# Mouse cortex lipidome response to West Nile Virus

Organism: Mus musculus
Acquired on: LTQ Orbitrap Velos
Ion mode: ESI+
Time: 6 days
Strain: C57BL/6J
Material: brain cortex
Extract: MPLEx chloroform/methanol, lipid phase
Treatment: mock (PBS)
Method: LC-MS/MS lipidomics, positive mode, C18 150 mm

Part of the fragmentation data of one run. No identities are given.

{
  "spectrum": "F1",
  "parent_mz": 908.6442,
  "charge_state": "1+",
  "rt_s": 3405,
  "peaks": [[852.661, 999], [648.536, 271], [890.670, 230], [849.598, 195], [851.992, 185], [651.736, 183], [705.574, 160], [723.624, 151], [886.307, 148], [847.677, 141], [853.920, 128], [722.896, 128], [795.408, 126], [694.549, 121]]
}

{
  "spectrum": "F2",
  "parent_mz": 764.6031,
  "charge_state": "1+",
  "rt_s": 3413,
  "peaks": [[184.050, 999], [185.028, 303], [186.065, 102], [526.545, 15], [525.498, 10]]
}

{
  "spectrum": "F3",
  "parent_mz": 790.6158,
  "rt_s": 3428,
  "peaks": [[183.990, 999], [184.979, 247], [186.009, 105], [649.593, 62], [747.621, 38], [772.610, 20], [406.462, 15], [534.369, 11], [552.614, 11]]
}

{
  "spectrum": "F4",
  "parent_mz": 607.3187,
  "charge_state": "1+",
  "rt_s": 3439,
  "peaks": [[607.321, 999], [280.117, 659], [279.114, 456], [281.120, 325], [223.052, 127], [224.055, 102], [298.127, 100], [495.195, 81], [551.257, 72], [241.061, 70], [344.088, 70], [297.125, 68], [337.183, 59], [299.132, 57]]
}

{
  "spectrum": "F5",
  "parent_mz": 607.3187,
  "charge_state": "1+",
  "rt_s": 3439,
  "peaks": [[551.282, 999], [280.086, 701], [495.221, 569], [279.103, 523], [336.107, 510], [337.155, 442], [494.191, 352], [281.096, 347], [550.350, 330], [335.230, 295], [299.179, 248], [272.250, 234], [241.053, 222], [298.031, 197]]
}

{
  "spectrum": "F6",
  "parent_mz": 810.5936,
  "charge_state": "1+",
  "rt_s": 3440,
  "peaks": [[146.982, 999], [184.073, 732], [627.532, 692], [605.549, 421], [751.523, 200], [810.597, 82], [467.253, 42], [125.000, 20], [95.085, 17], [265.252, 17], [469.269, 13], [109.101, 13]]
}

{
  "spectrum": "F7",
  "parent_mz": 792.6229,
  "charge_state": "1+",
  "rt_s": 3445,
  "peaks": [[184.073, 999], [186.077, 416], [185.077, 405], [187.080, 89], [125.000, 32], [651.531, 22], [164.008, 14], [188.081, 14], [104.107, 11]]
}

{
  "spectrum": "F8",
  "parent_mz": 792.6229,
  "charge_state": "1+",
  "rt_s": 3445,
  "peaks": [[651.626, 999], [184.114, 823], [185.139, 674], [186.139, 483], [749.690, 276], [187.105, 143], [534.384, 65], [508.188, 32], [421.338, 27], [188.070, 27], [526.358, 25], [404.417, 19], [506.510, 15]]
}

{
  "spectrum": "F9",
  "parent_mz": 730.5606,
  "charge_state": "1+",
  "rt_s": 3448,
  "peaks": [[340.292, 999], [339.288, 639], [341.295, 503], [391.278, 177], [266.281, 90], [390.275, 73], [293.302, 67], [292.298, 58], [95.086, 58], [392.281, 54], [485.656, 47], [174.964, 37], [261.868, 34]]
}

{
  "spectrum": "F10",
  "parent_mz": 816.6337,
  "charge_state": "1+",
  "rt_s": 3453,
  "peaks": [[773.580, 999], [184.049, 935], [185.020, 699], [675.615, 567], [774.859, 135], [186.030, 124], [266.274, 99], [762.896, 86], [533.410, 72], [506.539, 62], [772.504, 37]]
}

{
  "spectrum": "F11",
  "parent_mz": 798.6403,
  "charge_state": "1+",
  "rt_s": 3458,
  "peaks": [[755.550, 999], [657.526, 241], [675.662, 147], [414.396, 110], [756.651, 75], [505.256, 64], [183.907, 42], [615.527, 37], [739.665, 36], [415.275, 35], [530.349, 18], [472.515, 14], [492.316, 12], [513.525, 11]]
}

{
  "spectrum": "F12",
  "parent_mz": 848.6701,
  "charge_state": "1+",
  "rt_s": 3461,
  "peaks": [[716.494, 999], [774.546, 783], [582.362, 569], [339.279, 427], [665.797, 323]]
}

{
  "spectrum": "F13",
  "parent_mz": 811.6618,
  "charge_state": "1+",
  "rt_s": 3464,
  "peaks": [[753.596, 999], [629.549, 322], [184.137, 300], [752.627, 161], [714.475, 109], [185.107, 67], [794.785, 62], [632.953, 37], [630.669, 36], [454.396, 25], [527.270, 18], [347.263, 16]]
}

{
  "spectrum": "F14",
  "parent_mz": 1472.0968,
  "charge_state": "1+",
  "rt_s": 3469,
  "peaks": [[752.629, 999], [579.632, 801], [720.674, 289], [392.306, 210], [1087.605, 191], [970.606, 117], [847.588, 103], [1134.741, 67], [753.374, 64], [744.125, 42], [1331.264, 37], [774.515, 34], [611.772, 23], [845.781, 23]]
}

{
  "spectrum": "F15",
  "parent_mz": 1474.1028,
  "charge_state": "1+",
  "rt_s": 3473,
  "peaks": [[754.583, 999], [752.666, 807], [580.627, 776], [753.637, 525], [392.331, 420], [720.518, 388], [579.597, 365], [581.580, 326], [721.444, 290], [971.934, 233], [722.606, 206], [973.028, 181], [361.126, 156], [393.313, 142]]
}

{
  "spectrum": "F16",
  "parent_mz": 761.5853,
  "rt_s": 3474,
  "peaks": [[183.987, 999], [717.130, 345], [718.268, 334], [294.317, 294], [295.218, 198], [185.068, 123], [266.330, 86], [719.170, 46], [320.270, 43], [430.367, 34], [446.536, 24], [292.350, 22], [744.734, 22], [689.730, 19]]
}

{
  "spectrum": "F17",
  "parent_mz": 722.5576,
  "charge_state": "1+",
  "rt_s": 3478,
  "peaks": [[581.660, 999], [704.195, 510], [184.083, 481], [580.651, 404], [713.898, 308], [694.549, 277], [579.723, 185], [598.801, 174], [624.616, 170], [705.531, 141], [654.860, 135], [704.815, 87], [451.509, 75], [713.149, 69]]
}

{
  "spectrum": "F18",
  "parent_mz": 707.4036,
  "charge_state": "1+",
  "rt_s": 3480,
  "peaks": [[351.359, 999], [690.355, 687], [322.093, 270], [333.350, 180], [184.111, 50], [609.658, 47], [587.680, 46], [688.948, 46], [565.692, 42], [368.406, 22], [566.699, 21], [670.759, 20], [371.131, 20], [691.054, 20]]
}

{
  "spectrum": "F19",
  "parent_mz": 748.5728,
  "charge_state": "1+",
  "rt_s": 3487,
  "peaks": [[607.603, 999], [184.028, 384], [606.732, 247], [364.339, 192], [730.586, 97], [435.157, 66], [385.283, 61], [605.602, 60], [649.654, 48], [579.619, 34], [479.445, 34], [650.759, 33], [438.463, 29], [185.079, 29]]
}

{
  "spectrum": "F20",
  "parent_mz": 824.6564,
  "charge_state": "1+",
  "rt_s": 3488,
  "peaks": [[644.777, 999], [662.922, 905], [641.627, 303], [484.439, 211], [631.851, 182], [184.083, 157], [655.601, 132], [805.449, 115], [807.751, 105]]
}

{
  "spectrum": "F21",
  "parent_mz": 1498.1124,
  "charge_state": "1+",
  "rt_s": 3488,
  "peaks": [[184.073, 999], [605.546, 486], [1297.990, 162], [1373.561, 108], [871.122, 82], [376.807, 75], [392.285, 72], [598.735, 69], [914.711, 69], [1053.578, 69], [277.830, 68], [943.469, 68], [1426.491, 67], [322.170, 62]]
}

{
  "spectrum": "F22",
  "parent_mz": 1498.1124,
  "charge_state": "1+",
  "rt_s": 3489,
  "peaks": [[605.630, 999], [752.600, 664], [746.527, 494], [763.699, 436], [734.643, 262], [735.622, 228], [996.985, 185], [778.618, 178], [655.734, 146], [762.635, 123], [392.456, 122], [770.594, 100], [796.634, 88], [764.770, 69]]
}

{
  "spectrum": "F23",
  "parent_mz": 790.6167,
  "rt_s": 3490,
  "peaks": [[184.034, 999], [185.075, 184], [186.035, 170], [747.590, 170], [649.568, 152], [506.336, 64], [605.731, 61], [441.339, 35], [433.371, 32], [506.972, 30], [522.282, 25], [533.577, 24], [526.141, 24], [341.673, 15]]
}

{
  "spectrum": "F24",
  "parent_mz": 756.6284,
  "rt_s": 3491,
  "peaks": [[615.561, 999], [366.307, 425], [146.981, 379], [573.483, 336], [365.304, 275], [367.312, 234], [697.472, 175], [368.322, 148], [551.507, 117], [614.562, 108], [392.318, 104], [184.072, 101], [264.270, 100], [613.554, 93]]
}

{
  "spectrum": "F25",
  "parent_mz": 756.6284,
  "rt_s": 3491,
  "peaks": [[615.642, 999], [738.707, 366], [614.660, 263], [697.587, 113], [391.309, 92], [613.644, 84], [390.329, 74], [576.661, 62], [392.313, 52], [594.635, 36], [365.252, 34], [737.829, 30], [366.363, 28], [389.325, 26]]
}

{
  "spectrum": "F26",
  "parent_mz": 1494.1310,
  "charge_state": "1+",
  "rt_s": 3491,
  "peaks": [[606.611, 999], [605.630, 735], [747.620, 640], [746.599, 472], [607.613, 329], [748.625, 252], [1353.257, 18]]
}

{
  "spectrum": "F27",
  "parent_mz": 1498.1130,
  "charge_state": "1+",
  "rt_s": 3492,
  "peaks": [[754.699, 999], [605.597, 745], [613.678, 312], [746.473, 293], [753.748, 280], [606.671, 260], [607.602, 113], [752.787, 103], [1358.771, 101], [998.819, 94], [747.639, 87], [1482.271, 77], [361.252, 66], [612.786, 66]]
}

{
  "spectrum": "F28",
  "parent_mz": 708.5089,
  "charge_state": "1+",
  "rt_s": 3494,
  "peaks": [[552.331, 999], [608.393, 779], [496.268, 490], [551.328, 319], [495.265, 252], [664.456, 216], [607.390, 140], [440.207, 21], [439.200, 17], [663.451, 15]]
}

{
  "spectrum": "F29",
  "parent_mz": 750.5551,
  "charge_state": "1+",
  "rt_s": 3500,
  "peaks": [[608.604, 999], [609.613, 711], [607.609, 391], [606.613, 228], [390.293, 105], [707.550, 93], [364.235, 61], [663.515, 42], [365.302, 41], [605.656, 22], [184.000, 20], [386.288, 15], [387.179, 15], [361.329, 14]]
}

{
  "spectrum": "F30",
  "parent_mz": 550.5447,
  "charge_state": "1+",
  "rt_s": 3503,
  "peaks": [[532.574, 999], [265.239, 619], [264.239, 357], [266.221, 278], [531.613, 177], [520.558, 163], [283.242, 75], [284.276, 47], [282.317, 44], [285.305, 37], [530.574, 33], [519.597, 32], [533.181, 29], [286.272, 20]]
}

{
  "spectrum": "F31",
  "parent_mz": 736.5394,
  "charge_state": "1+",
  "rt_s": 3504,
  "peaks": [[184.095, 999], [663.493, 333], [613.987, 244], [266.253, 188], [679.887, 151], [575.585, 122], [719.618, 121], [331.350, 105], [639.571, 88], [561.702, 83], [550.595, 66], [555.544, 55], [433.441, 53], [451.686, 38]]
}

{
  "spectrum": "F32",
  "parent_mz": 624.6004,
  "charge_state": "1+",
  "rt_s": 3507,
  "peaks": [[606.703, 999], [566.676, 965], [561.618, 679], [578.710, 490], [478.111, 456], [569.311, 442], [495.480, 409], [383.304, 350], [607.510, 335], [437.115, 332], [314.368, 220], [309.134, 207], [291.166, 186], [297.353, 145]]
}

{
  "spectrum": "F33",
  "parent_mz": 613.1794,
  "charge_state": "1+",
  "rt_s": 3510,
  "peaks": [[358.067, 999], [357.067, 948], [356.070, 810], [355.069, 376], [221.084, 331], [149.045, 317], [286.009, 275], [285.009, 269], [287.006, 258], [222.084, 211], [300.062, 195], [301.059, 183], [223.080, 178], [239.094, 164]]
}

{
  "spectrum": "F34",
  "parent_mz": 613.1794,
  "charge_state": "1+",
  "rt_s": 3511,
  "peaks": [[595.751, 999], [594.667, 526], [568.539, 139], [567.245, 45], [347.890, 44], [576.613, 42], [143.155, 38], [284.264, 37], [557.317, 36], [550.568, 27], [330.320, 26], [381.730, 21], [356.208, 12], [289.231, 12]]
}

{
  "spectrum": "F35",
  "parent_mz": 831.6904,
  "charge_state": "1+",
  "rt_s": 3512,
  "peaks": [[184.006, 999], [831.684, 855], [813.791, 92], [772.674, 34], [788.614, 18], [185.094, 16], [744.706, 15], [536.542, 11], [632.699, 10]]
}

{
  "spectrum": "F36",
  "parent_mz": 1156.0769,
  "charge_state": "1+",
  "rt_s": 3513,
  "peaks": [[589.542, 999], [590.718, 963], [588.678, 493], [1137.862, 297], [505.459, 200], [485.037, 183], [528.282, 178], [527.389, 163], [459.466, 155], [1124.000, 151], [983.879, 144], [529.254, 132], [531.344, 111], [521.202, 103]]
}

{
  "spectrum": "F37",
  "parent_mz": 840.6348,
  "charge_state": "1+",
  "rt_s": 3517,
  "peaks": [[183.995, 999], [655.635, 577], [502.449, 88], [822.788, 45], [777.756, 36], [660.725, 32], [186.079, 22], [699.804, 20], [781.586, 18], [556.501, 14], [185.043, 14], [742.733, 13], [717.393, 12], [524.424, 12]]
}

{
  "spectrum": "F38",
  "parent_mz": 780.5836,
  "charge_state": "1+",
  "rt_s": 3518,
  "peaks": [[600.594, 999], [618.608, 769], [390.213, 628], [393.306, 398], [762.669, 338], [392.303, 308], [639.639, 231], [394.307, 176], [391.393, 135], [388.361, 118], [602.712, 75], [356.420, 61], [387.328, 43], [418.368, 36]]
}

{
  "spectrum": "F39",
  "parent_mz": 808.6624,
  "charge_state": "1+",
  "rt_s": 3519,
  "peaks": [[184.073, 999], [185.077, 140], [186.077, 81], [125.000, 34], [264.267, 26], [187.080, 17], [617.181, 15], [465.171, 15], [779.494, 14], [335.194, 14], [144.978, 13], [795.675, 13], [371.703, 13], [628.582, 13]]
}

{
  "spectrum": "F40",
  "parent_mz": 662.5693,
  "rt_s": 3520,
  "peaks": [[607.377, 999], [551.435, 308], [216.087, 128], [495.451, 42]]
}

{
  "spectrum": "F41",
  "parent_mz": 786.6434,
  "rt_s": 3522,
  "peaks": [[294.237, 999], [743.601, 104], [184.115, 99], [727.645, 84], [448.507, 43], [589.606, 42], [632.652, 39], [294.840, 37], [726.834, 30], [638.392, 28], [725.869, 27], [476.173, 22], [688.462, 22], [716.518, 21]]
}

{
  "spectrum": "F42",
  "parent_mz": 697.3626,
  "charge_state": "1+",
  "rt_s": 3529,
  "peaks": [[312.331, 999], [586.668, 590], [599.560, 588], [641.485, 493], [679.107, 405], [535.182, 363], [424.445, 324], [573.587, 222], [585.433, 211], [287.356, 185], [640.679, 184], [397.315, 183], [680.471, 166], [616.631, 119]]
}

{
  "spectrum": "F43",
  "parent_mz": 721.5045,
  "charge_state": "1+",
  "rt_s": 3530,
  "peaks": [[580.599, 999], [705.382, 127], [704.625, 98], [703.410, 98], [525.633, 83], [555.534, 82], [595.286, 79], [184.083, 75], [219.174, 73], [625.680, 68], [443.313, 67], [576.544, 66], [349.167, 64], [445.018, 62]]
}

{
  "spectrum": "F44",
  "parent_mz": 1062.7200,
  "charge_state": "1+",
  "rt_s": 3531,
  "peaks": [[412.384, 999], [1044.778, 686], [498.390, 512], [1003.069, 483], [641.672, 469], [1045.757, 395], [603.882, 387], [314.314, 381], [436.679, 364], [269.096, 311], [790.680, 303], [990.007, 263], [424.247, 251], [892.589, 239]]
}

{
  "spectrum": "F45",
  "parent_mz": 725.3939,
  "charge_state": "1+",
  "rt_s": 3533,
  "peaks": [[681.498, 999], [627.634, 899], [601.422, 369], [624.764, 229], [583.685, 202], [708.344, 164], [665.739, 162], [706.656, 161], [671.677, 125], [683.542, 114], [623.557, 110], [227.202, 71], [682.589, 66], [383.309, 63]]
}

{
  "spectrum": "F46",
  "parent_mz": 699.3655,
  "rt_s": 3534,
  "peaks": [[682.368, 999], [323.321, 837], [325.378, 379], [681.361, 246], [305.336, 184], [342.069, 171], [340.060, 119], [341.204, 74], [306.236, 52], [600.614, 28], [581.605, 17], [153.168, 16], [679.149, 14], [180.155, 10]]
}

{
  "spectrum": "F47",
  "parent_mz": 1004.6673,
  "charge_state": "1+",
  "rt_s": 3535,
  "peaks": [[948.661, 999], [550.272, 496], [786.372, 412], [986.762, 385], [384.089, 313], [219.039, 280], [834.502, 278], [836.520, 245], [568.415, 171], [892.594, 125], [456.275, 122], [808.438, 116], [365.200, 115], [439.152, 95]]
}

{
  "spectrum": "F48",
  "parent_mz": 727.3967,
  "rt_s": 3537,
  "peaks": [[683.793, 999], [628.659, 713], [433.048, 561], [663.812, 525], [563.586, 320], [441.348, 315], [630.146, 224], [586.398, 219], [677.782, 202], [613.757, 181], [709.554, 169], [415.349, 166], [537.564, 157], [453.734, 154]]
}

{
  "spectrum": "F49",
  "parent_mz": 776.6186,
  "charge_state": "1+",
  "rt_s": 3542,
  "peaks": [[733.562, 999], [392.447, 278], [184.012, 265], [635.659, 145], [385.433, 113], [414.391, 109], [758.560, 97], [653.741, 60], [294.347, 45], [465.336, 39], [652.911, 39], [746.501, 32], [734.172, 31], [483.398, 30]]
}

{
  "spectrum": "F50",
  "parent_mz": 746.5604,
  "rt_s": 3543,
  "peaks": [[605.502, 999], [463.216, 942], [184.129, 775], [667.588, 641], [710.841, 520], [410.351, 443], [451.323, 298], [354.308, 209], [649.459, 179], [350.258, 166], [465.320, 150]]
}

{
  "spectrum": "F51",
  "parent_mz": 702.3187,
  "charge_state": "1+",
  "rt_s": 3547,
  "peaks": [[339.289, 999], [702.321, 595], [313.273, 541], [364.260, 124], [390.275, 77], [311.258, 67], [95.086, 42], [561.349, 32], [230.746, 28], [424.718, 26], [292.021, 25], [438.072, 25]]
}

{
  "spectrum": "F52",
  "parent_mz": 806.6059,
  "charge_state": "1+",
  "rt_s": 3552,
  "peaks": [[497.341, 999], [551.389, 419], [525.514, 43], [390.361, 38], [523.388, 30], [666.658, 27], [184.071, 26], [469.410, 18], [391.308, 17], [498.420, 16], [579.392, 16], [789.622, 14], [764.770, 13], [417.343, 12]]
}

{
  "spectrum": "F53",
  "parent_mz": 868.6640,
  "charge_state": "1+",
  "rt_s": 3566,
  "peaks": [[183.996, 999], [185.006, 132], [809.474, 118], [186.087, 117], [805.882, 66], [661.723, 46], [783.670, 44], [770.713, 41], [727.520, 37], [584.313, 33], [781.665, 32], [207.945, 31], [685.679, 31], [810.722, 29]]
}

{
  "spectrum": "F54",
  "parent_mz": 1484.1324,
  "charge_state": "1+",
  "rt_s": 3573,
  "peaks": [[780.612, 999], [392.284, 251], [704.518, 165], [1031.031, 147], [954.866, 145], [389.360, 128], [639.700, 124], [563.682, 42], [762.634, 31], [778.682, 21], [686.912, 18], [781.634, 17], [512.397, 14], [313.352, 10]]
}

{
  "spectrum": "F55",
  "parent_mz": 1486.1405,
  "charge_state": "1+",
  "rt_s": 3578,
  "peaks": [[781.606, 999], [782.690, 719], [780.590, 510], [392.258, 372], [393.271, 291], [705.701, 159], [389.301, 154], [956.871, 144], [640.636, 139], [1032.920, 139], [641.586, 138], [704.650, 128], [955.927, 91], [390.396, 88]]
}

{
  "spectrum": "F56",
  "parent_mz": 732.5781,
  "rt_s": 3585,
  "peaks": [[184.073, 999], [368.323, 450], [369.327, 332], [367.320, 277], [340.292, 168], [339.289, 106], [341.295, 90], [365.264, 60], [364.259, 60], [366.268, 38], [393.294, 28], [185.077, 24], [342.308, 22], [266.284, 20]]
}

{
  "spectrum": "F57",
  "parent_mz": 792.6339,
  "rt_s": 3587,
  "peaks": [[184.009, 999], [651.586, 580], [184.976, 257], [186.057, 101], [652.379, 28], [749.686, 18], [630.707, 14], [774.583, 12], [526.552, 11], [612.760, 11], [554.541, 10]]
}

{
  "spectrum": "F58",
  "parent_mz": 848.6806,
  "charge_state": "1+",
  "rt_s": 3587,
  "peaks": [[184.073, 999], [167.979, 172], [125.000, 70], [185.990, 61], [805.509, 49], [124.937, 43], [226.021, 25], [806.512, 24], [185.077, 16], [599.690, 14], [514.186, 14], [320.231, 13], [531.779, 13], [278.803, 13]]
}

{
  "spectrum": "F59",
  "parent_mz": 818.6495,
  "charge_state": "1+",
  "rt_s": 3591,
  "peaks": [[184.026, 999], [185.024, 234], [186.083, 102], [775.544, 92], [677.658, 43], [633.743, 28], [525.569, 16], [526.330, 11], [371.360, 11], [776.467, 11]]
}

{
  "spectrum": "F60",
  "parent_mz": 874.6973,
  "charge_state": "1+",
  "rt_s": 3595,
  "peaks": [[814.536, 999], [689.706, 702], [787.509, 650], [856.587, 526], [733.751, 378], [834.166, 353], [602.663, 351], [652.379, 253], [857.715, 248], [815.785, 248], [784.016, 231], [691.774, 225], [536.364, 194], [464.456, 194]]
}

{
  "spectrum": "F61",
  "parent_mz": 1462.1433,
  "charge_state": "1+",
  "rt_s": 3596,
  "peaks": [[731.634, 999], [732.588, 705], [730.634, 607], [392.336, 361], [982.928, 316], [981.891, 235], [393.303, 169], [339.262, 156], [590.667, 139], [591.638, 126], [589.614, 109], [980.735, 79], [340.279, 65], [364.307, 64]]
}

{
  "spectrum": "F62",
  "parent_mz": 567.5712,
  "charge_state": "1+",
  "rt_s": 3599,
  "peaks": [[310.264, 999], [282.242, 867], [311.321, 711], [283.244, 556], [281.293, 493], [309.249, 470], [549.566, 320], [300.262, 236], [328.366, 191], [329.385, 165], [327.317, 164], [299.270, 115], [301.331, 105], [284.348, 90]]
}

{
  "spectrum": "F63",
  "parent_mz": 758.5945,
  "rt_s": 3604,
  "peaks": [[391.441, 999], [661.560, 372], [740.953, 312], [617.521, 220], [756.630, 175], [490.368, 171], [390.206, 143], [295.324, 89]]
}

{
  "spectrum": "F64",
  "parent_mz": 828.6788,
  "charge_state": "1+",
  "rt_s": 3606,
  "peaks": [[810.653, 999], [785.672, 443], [687.684, 174], [769.600, 111], [183.996, 77], [705.590, 68], [685.593, 62], [811.547, 61], [666.667, 49], [648.758, 43], [686.612, 32], [784.930, 30], [786.450, 24], [414.359, 24]]
}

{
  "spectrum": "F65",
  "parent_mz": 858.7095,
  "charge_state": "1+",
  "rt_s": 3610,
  "peaks": [[264.268, 999], [207.997, 698], [602.583, 390], [673.512, 225], [590.581, 182], [620.600, 180], [252.267, 130], [282.280, 117], [184.072, 104], [651.530, 99], [604.597, 82], [677.996, 65], [628.576, 62], [236.104, 60]]
}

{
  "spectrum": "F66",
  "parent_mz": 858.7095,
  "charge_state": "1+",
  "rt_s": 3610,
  "peaks": [[782.642, 999], [673.632, 156], [620.601, 120], [800.766, 97], [771.573, 54], [638.656, 44], [760.643, 31], [651.550, 29], [840.206, 20], [783.359, 19], [799.836, 12], [840.885, 12], [602.741, 11], [649.411, 10]]
}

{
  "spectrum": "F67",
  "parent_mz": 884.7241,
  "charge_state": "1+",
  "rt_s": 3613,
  "peaks": [[264.268, 999], [628.600, 410], [252.267, 167], [616.597, 138], [282.275, 82], [184.072, 79], [627.461, 69], [381.353, 57], [172.994, 57], [749.752, 55], [630.330, 53], [320.090, 53], [117.995, 53], [722.475, 53]]
}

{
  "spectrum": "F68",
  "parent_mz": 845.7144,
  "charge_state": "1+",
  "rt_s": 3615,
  "peaks": [[184.073, 999], [185.077, 259], [186.077, 161], [124.999, 21], [260.240, 15], [293.285, 13], [460.691, 12], [436.427, 12], [445.916, 11], [599.393, 11], [194.113, 11], [468.083, 11], [129.049, 10]]
}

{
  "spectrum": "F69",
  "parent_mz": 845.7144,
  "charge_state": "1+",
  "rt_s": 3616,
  "peaks": [[827.584, 999], [803.817, 883], [815.486, 701], [789.599, 618], [626.564, 572], [534.208, 427], [620.428, 401], [664.654, 393], [786.607, 378], [435.343, 342], [589.793, 326], [627.445, 179], [580.585, 172], [184.078, 154]]
}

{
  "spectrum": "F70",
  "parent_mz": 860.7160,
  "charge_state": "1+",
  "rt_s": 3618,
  "peaks": [[784.767, 999], [773.667, 392], [675.495, 270], [208.014, 201], [842.764, 199], [843.868, 190], [783.781, 169], [801.617, 168], [802.789, 120], [652.740, 98], [832.765, 97], [673.501, 73], [210.072, 67], [782.846, 65]]
}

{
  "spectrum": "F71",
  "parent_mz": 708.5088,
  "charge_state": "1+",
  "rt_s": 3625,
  "peaks": [[690.749, 999], [586.869, 452], [397.304, 313], [497.483, 263], [663.565, 222], [554.639, 196], [589.251, 182], [253.202, 144], [341.195, 139], [607.629, 137], [205.162, 131], [409.490, 100]]
}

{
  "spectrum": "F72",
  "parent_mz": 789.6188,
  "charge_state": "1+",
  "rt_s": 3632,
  "peaks": [[184.018, 999], [184.981, 128], [691.528, 52], [666.658, 37], [295.182, 34], [604.632, 30], [746.573, 28], [771.603, 24], [506.121, 18], [747.666, 17], [294.336, 16], [519.476, 13], [505.360, 13], [185.914, 13]]
}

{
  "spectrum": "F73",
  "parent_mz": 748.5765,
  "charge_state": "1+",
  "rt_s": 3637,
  "peaks": [[607.620, 999], [364.265, 141], [184.013, 112], [385.379, 54], [606.876, 40], [608.260, 37], [730.579, 30]]
}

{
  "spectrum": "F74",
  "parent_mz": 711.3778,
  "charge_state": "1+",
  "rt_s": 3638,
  "peaks": [[337.298, 999], [694.284, 764], [665.497, 430], [666.521, 265], [340.050, 235], [319.291, 224], [612.594, 52], [692.790, 52], [664.478, 48], [613.705, 43], [591.747, 39], [590.846, 19], [442.234, 19], [648.386, 17]]
}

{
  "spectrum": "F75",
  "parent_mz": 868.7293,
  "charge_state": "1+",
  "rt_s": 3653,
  "peaks": [[792.707, 999], [810.679, 630], [630.668, 125], [648.671, 89], [183.990, 48], [793.676, 24], [811.447, 19]]
}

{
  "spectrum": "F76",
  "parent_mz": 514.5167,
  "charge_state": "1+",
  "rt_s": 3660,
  "peaks": [[478.571, 999], [353.385, 392], [388.433, 326], [497.555, 281], [496.918, 262], [405.205, 248], [241.281, 230], [147.174, 226], [383.183, 200], [261.173, 194], [139.038, 176], [454.391, 138], [331.206, 129], [289.034, 109]]
}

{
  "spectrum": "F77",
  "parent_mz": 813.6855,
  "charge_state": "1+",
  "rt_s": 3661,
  "peaks": [[183.975, 999], [715.493, 479], [795.753, 358], [754.683, 268], [628.658, 123], [813.678, 60], [207.993, 56], [606.573, 54], [754.037, 52], [726.668, 41], [627.903, 34], [770.628, 33], [633.594, 19], [673.677, 16]]
}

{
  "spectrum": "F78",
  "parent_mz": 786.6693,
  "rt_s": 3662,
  "peaks": [[184.035, 999], [624.710, 356], [768.737, 259], [185.025, 127], [726.821, 116], [645.727, 85], [490.406, 61], [663.730, 55], [632.622, 55], [730.726, 46], [696.698, 41], [393.341, 41], [706.588, 38], [311.191, 33]]
}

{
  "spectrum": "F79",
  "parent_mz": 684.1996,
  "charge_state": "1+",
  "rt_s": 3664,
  "peaks": [[359.028, 999], [341.017, 511], [355.069, 506], [221.084, 346], [149.045, 327], [225.043, 306], [429.088, 240], [285.009, 239], [239.095, 182], [299.061, 161], [281.051, 114], [400.984, 98], [167.055, 92], [418.995, 72]]
}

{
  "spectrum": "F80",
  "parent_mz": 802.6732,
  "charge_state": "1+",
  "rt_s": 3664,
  "peaks": [[184.073, 999], [120.966, 165], [164.007, 151], [759.527, 144], [630.595, 82], [359.028, 79], [278.828, 76], [175.972, 73], [638.437, 69], [432.348, 64], [230.910, 63], [103.099, 63], [449.884, 62], [266.998, 62]]
}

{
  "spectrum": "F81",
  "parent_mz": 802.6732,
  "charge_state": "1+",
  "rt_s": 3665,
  "peaks": [[640.697, 999], [661.823, 547], [759.533, 342], [481.444, 123], [624.791, 117], [758.684, 98], [786.001, 78], [489.661, 67], [661.218, 58], [565.444, 58], [704.567, 56], [335.164, 47], [496.716, 45], [418.385, 45]]
}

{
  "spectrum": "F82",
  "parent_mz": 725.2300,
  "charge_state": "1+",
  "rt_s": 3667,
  "peaks": [[364.316, 999], [627.694, 504], [679.685, 460], [361.311, 395], [623.557, 373], [706.712, 256], [681.686, 243], [707.745, 215], [680.607, 172], [365.353, 126], [624.518, 120], [351.418, 112], [662.421, 99], [626.718, 92]]
}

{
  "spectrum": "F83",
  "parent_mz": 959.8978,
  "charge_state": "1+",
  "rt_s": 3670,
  "peaks": [[941.871, 999], [824.840, 845], [923.996, 273], [491.486, 220], [773.921, 219], [900.810, 207], [856.799, 190], [874.538, 172], [910.223, 162], [951.255, 158], [804.613, 155], [400.849, 148], [942.851, 142], [727.715, 133]]
}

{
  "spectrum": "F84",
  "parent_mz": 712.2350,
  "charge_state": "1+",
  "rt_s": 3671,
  "peaks": [[294.315, 999], [295.318, 228], [266.284, 160], [373.161, 84], [184.072, 63], [128.930, 56], [540.648, 56], [111.093, 54], [578.508, 53], [367.354, 51]]
}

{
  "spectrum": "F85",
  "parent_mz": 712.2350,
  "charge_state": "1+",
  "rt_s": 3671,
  "peaks": [[294.336, 999], [694.683, 457], [695.657, 207], [667.656, 165], [652.634, 109], [439.240, 102], [667.001, 101], [479.216, 97], [447.465, 94], [269.189, 94], [264.330, 92], [592.722, 92], [479.944, 88], [315.258, 81]]
}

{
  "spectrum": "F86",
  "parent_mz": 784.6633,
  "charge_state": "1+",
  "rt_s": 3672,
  "peaks": [[622.611, 999], [184.073, 492], [784.666, 104], [264.268, 83], [601.515, 77], [641.602, 75], [146.981, 69], [265.271, 68], [356.348, 61], [640.601, 51], [198.895, 46], [284.292, 43], [742.309, 43], [493.202, 42]]
}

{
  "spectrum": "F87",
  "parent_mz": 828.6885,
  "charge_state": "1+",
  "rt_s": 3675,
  "peaks": [[184.073, 999], [185.077, 111], [125.000, 24], [645.486, 19], [687.574, 15], [120.965, 14], [164.008, 13], [146.982, 11]]
}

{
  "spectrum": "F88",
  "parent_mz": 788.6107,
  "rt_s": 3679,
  "peaks": [[788.620, 999], [184.041, 262], [651.623, 52], [635.482, 47], [461.447, 45], [504.293, 44], [770.663, 35], [769.889, 35], [664.639, 33], [520.359, 33], [608.867, 32], [505.196, 31], [612.565, 27], [368.107, 27]]
}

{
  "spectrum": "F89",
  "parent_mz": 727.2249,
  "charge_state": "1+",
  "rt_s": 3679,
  "peaks": [[658.376, 999], [348.310, 917], [546.530, 774], [487.429, 641], [683.390, 548], [349.336, 507], [548.550, 464], [710.556, 439], [628.550, 426], [669.793, 420], [629.529, 394], [287.160, 360], [149.159, 357], [547.687, 301]]
}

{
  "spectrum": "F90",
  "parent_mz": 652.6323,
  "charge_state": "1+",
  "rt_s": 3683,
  "peaks": [[341.334, 999], [342.311, 928], [634.700, 323], [579.748, 217], [159.165, 210], [635.621, 190], [181.069, 186], [171.049, 184], [239.171, 182], [223.156, 167], [157.021, 153], [211.097, 148], [145.038, 144], [143.102, 137]]
}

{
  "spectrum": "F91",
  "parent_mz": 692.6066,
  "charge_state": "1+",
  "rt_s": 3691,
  "peaks": [[674.768, 999], [647.528, 119], [675.618, 98], [614.731, 86], [616.583, 80], [632.548, 76], [376.377, 62], [617.641, 57], [504.511, 48], [656.582, 44], [629.542, 42], [522.630, 36], [576.471, 36], [634.869, 34]]
}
